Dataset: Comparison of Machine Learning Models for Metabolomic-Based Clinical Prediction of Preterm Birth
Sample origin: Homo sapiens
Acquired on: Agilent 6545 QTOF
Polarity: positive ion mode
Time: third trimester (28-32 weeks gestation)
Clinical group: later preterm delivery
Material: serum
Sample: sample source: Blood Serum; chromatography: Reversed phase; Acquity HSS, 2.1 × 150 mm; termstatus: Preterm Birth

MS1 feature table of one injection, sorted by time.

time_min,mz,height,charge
1.25,196.096,8.2e2,-
1.25,89.070,8.1e2,-
1.25,113.032,8.0e2,-
1.25,263.109,7.9e2,-
1.25,132.065,7.4e2,-
1.25,175.117,7.3e2,-
1.25,246.098,7.1e2,-
1.25,328.221,6.7e2,-
1.25,242.138,5.6e2,-
1.25,171.149,5.6e2,-
1.25,326.122,5.3e2,-
1.25,159.113,5.2e2,-
1.25,177.098,5.2e2,-
1.25,157.097,5.1e2,-
1.25,233.115,5.1e2,-
1.25,277.088,4.8e2,-
1.25,112.050,4.7e2,-
1.25,228.047,4.3e2,-
1.26,311.195,1.9e3,-
1.26,153.064,1.7e3,-
1.26,337.145,1.1e3,-
1.26,244.080,9.9e2,-
1.26,209.089,7.6e2,-
1.26,240.083,7.0e2,-
1.26,258.132,6.6e2,-
1.26,324.163,5.3e2,-
1.26,168.101,4.2e2,-
1.26,316.135,1.8e3,1
1.26,159.063,1.4e3,-
1.26,184.057,9.5e2,-
1.26,172.040,8.7e2,-
1.26,327.189,7.3e2,-
1.26,254.100,5.1e2,-
1.26,225.123,5.0e2,-
1.26,104.071,4.9e2,-
1.26,319.098,4.7e2,-
1.26,235.998,4.2e2,-
1.27,233.099,9.4e2,-
1.27,273.094,8.6e2,-
1.27,365.140,7.8e2,-
1.27,240.122,7.1e2,-
1.27,260.043,6.7e2,-
1.27,145.021,6.0e2,-
1.27,391.075,4.8e2,-
1.28,245.099,2.2e3,-
1.28,170.012,1.1e3,-
1.28,130.525,6.8e2,-
1.28,259.078,6.8e2,-
1.28,103.995,5.9e2,-
1.28,323.028,5.2e2,-
1.28,211.068,4.6e2,-
1.28,195.074,4.1e2,-
1.28,174.991,1.8e3,-
1.28,275.109,1.2e3,-
1.28,110.975,7.2e2,-
1.28,240.999,6.0e2,-
1.29,156.063,1.0e3,-
1.29,174.014,6.9e2,-
1.29,226.068,6.5e2,-
1.29,111.020,5.4e2,-
1.30,228.083,1.7e3,-
1.30,168.064,8.0e2,-
1.30,176.549,6.7e2,-
1.30,128.986,5.6e2,-
1.30,333.045,4.4e2,-
1.30,185.984,4.1e2,-
1.30,201.073,1.3e3,-
1.30,176.030,8.3e2,-
1.30,162.017,6.8e2,-
1.31,143.032,8.9e2,-
1.31,172.060,8.5e2,-
1.31,234.999,6.4e2,-
1.32,215.089,1.7e3,-
1.32,175.060,4.6e2,-
1.32,203.089,4.6e2,-
1.33,244.994,1.9e3,-
1.33,193.974,7.8e2,-
1.33,94.065,4.3e2,-
1.33,357.006,4.9e2,-
1.34,337.040,8.6e2,-
1.34,117.054,5.2e2,-
1.34,131.929,5.0e2,-
1.35,188.000,9.1e2,-
1.35,98.983,4.0e2,-
1.36,210.074,5.4e2,-
1.37,86.518,2.3e3,-
1.37,212.089,2.0e3,-
1.37,154.029,1.9e3,-
1.38,269.053,1.3e3,-
1.39,201.030,7.5e2,-
1.39,259.025,4.6e2,-
1.41,178.010,4.9e2,-
1.42,216.053,5.7e2,-
1.43,286.043,5.7e2,-
1.44,249.028,7.5e2,-
1.44,162.998,5.0e2,-
1.45,191.972,6.1e2,-
1.46,176.065,1.2e3,-
1.49,235.048,9.6e2,-
1.50,163.048,1.7e3,-
